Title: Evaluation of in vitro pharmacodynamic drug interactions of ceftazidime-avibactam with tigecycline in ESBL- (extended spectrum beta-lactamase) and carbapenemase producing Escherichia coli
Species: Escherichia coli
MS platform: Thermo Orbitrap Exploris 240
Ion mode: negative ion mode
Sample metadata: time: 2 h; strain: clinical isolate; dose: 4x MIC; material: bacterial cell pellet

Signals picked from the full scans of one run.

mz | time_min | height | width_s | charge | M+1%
179.0382 | 13.91 | 1.7e5 | 4 | - | -
318.1308 | 13.91 | 7.5e4 | 7 | 1 | 16
83.0251 | 13.93 | 4.3e5 | 5 | - | -
61.0181 | 13.94 | 2.0e6 | 3 | - | -
155.0019 | 13.94 | 6.8e5 | 11 | - | -
83.0251 | 13.96 | 3.7e5 | 3 | - | -
278.0006 | 13.97 | 2.0e5 | 332 | - | -
449.1059 | 13.97 | 6.5e4 | 6 | - | -
133.0144 | 13.98 | 3.2e5 | 55 | - | -
179.0383 | 13.98 | 1.8e5 | 11 | - | -
61.0204 | 13.98 | 5.7e4 | 4 | - | -
389.1684 | 13.99 | 2.1e6 | 5 | 1 | 15
134.8948 | 13.99 | 6.3e5 | 24 | - | -
411.1503 | 13.99 | 2.1e5 | 5 | 1 | 19
427.1241 | 13.99 | 1.2e5 | 6 | 1 | 13
116.9286 | 14.00 | 5.9e5 | 13 | - | -
346.0272 | 14.00 | 7.8e4 | 179 | - | -
433.1320 | 14.00 | 6.3e4 | 6 | - | -
155.0019 | 14.03 | 7.1e5 | 6 | - | -
73.0295 | 14.03 | 4.3e5 | 5 | - | -
83.0251 | 14.03 | 3.9e5 | 6 | - | -
73.0295 | 14.08 | 4.6e5 | 9 | - | -
61.0182 | 14.09 | 2.0e6 | 3 | - | -
136.8633 | 14.10 | 4.7e4 | 5 | - | -
61.9818 | 14.12 | 5.3e4 | 6 | - | -
61.0181 | 14.13 | 2.0e6 | 6 | - | -
141.0170 | 14.18 | 1.7e6 | 6 | - | -
155.0019 | 14.18 | 6.7e5 | 10 | - | -
83.0251 | 14.18 | 4.3e5 | 11 | - | -
61.0181 | 14.19 | 1.9e6 | 3 | - | -
146.9661 | 14.19 | 7.9e5 | 16 | - | -
60.0190 | 14.20 | 9.7e4 | 9 | - | -
179.0382 | 14.21 | 1.7e5 | 7 | - | -
155.0019 | 14.25 | 7.1e5 | 11 | - | -
116.9286 | 14.25 | 5.4e5 | 4 | - | -
91.0302 | 14.25 | 8.5e4 | 162 | - | -
73.0295 | 14.27 | 4.7e5 | 6 | - | -
83.0251 | 14.28 | 4.1e5 | 2 | - | -
106.0412 | 14.28 | 1.5e5 | 3 | - | -
119.9471 | 14.29 | 6.6e4 | 140 | - | -
65.0146 | 14.30 | 2.2e5 | 26 | - | -
89.0245 | 14.31 | 3.9e5 | 81 | - | -
116.9286 | 14.33 | 5.1e5 | 4 | - | -
83.0251 | 14.33 | 4.6e5 | 4 | - | -
173.1045 | 14.33 | 1.5e5 | 4 | - | -
146.9661 | 14.34 | 8.1e5 | 12 | - | -
141.0170 | 14.36 | 1.6e6 | 8 | - | -
179.1247 | 14.38 | 8.2e5 | 13 | - | -
261.1276 | 14.38 | 8.5e4 | 13 | - | -
61.9952 | 14.38 | 5.0e4 | 12 | - | -
61.0181 | 14.40 | 2.0e6 | 6 | - | -
173.1045 | 14.40 | 2.0e5 | 11 | - | -
61.0209 | 14.43 | 5.0e4 | 4 | - | -
146.9661 | 14.47 | 8.1e5 | 16 | - | -
179.0383 | 14.47 | 1.8e5 | 18 | - | -
116.9286 | 14.50 | 4.9e5 | 6 | - | -
141.0170 | 14.51 | 1.6e6 | 6 | - | -
155.0019 | 14.53 | 7.3e5 | 14 | - | -
61.0182 | 14.54 | 1.9e6 | 3 | - | -
83.0251 | 14.54 | 4.3e5 | 8 | - | -
116.9286 | 14.55 | 5.0e5 | 5 | - | -
61.0182 | 14.56 | 1.9e6 | 3 | - | -
179.0382 | 14.56 | 1.5e5 | 4 | - | -
61.0181 | 14.57 | 1.9e6 | 2 | - | -
119.0171 | 14.59 | 2.2e5 | 14 | - | -
61.9890 | 14.59 | 1.5e5 | 3 | - | -
65.0145 | 14.64 | 1.8e5 | 18 | 1 | 5
179.0382 | 14.64 | 1.7e5 | 2 | - | -
141.0170 | 14.65 | 1.6e6 | 19 | - | -
83.0251 | 14.65 | 4.2e5 | 3 | - | -
61.0181 | 14.66 | 2.0e6 | 4 | - | -
116.9286 | 14.66 | 5.0e5 | 3 | - | -
61.9952 | 14.66 | 5.0e4 | 33 | - | -
179.0382 | 14.68 | 1.8e5 | 6 | - | -
155.0019 | 14.72 | 7.2e5 | 6 | - | -
83.0251 | 14.72 | 4.3e5 | 8 | - | -
106.0412 | 14.72 | 1.3e5 | 3 | - | -
146.9661 | 14.73 | 7.1e5 | 6 | - | -
116.9286 | 14.74 | 5.3e5 | 11 | - | -
61.0182 | 14.76 | 1.9e6 | 3 | - | -
151.1185 | 14.78 | 2.7e5 | 14 | - | -
233.1216 | 14.78 | 5.0e4 | 12 | - | -
155.0019 | 14.83 | 6.8e5 | 3 | - | -
133.0144 | 14.83 | 4.1e5 | 37 | - | -
83.0251 | 14.83 | 4.1e5 | 7 | - | -
61.0182 | 14.85 | 1.8e6 | 4 | - | -
146.9661 | 14.86 | 7.6e5 | 6 | - | -
65.0146 | 14.86 | 2.2e5 | 23 | - | -
61.0181 | 14.87 | 2.0e6 | 4 | - | -
155.0019 | 14.88 | 7.2e5 | 6 | - | -
89.0245 | 14.90 | 3.9e5 | 26 | - | -
61.0189 | 14.91 | 4.7e4 | 7 | - | -
146.9661 | 14.92 | 6.7e5 | 3 | - | -
116.9287 | 14.93 | 5.3e5 | 6 | - | -
136.8633 | 14.93 | 4.5e4 | 5 | - | -
83.0251 | 14.96 | 4.5e5 | 6 | - | -
146.9661 | 14.97 | 6.7e5 | 5 | - | -
155.0019 | 14.98 | 7.4e5 | 16 | - | -
61.0209 | 14.98 | 5.0e4 | 3 | - | -
179.0383 | 15.01 | 1.7e5 | 20 | - | -
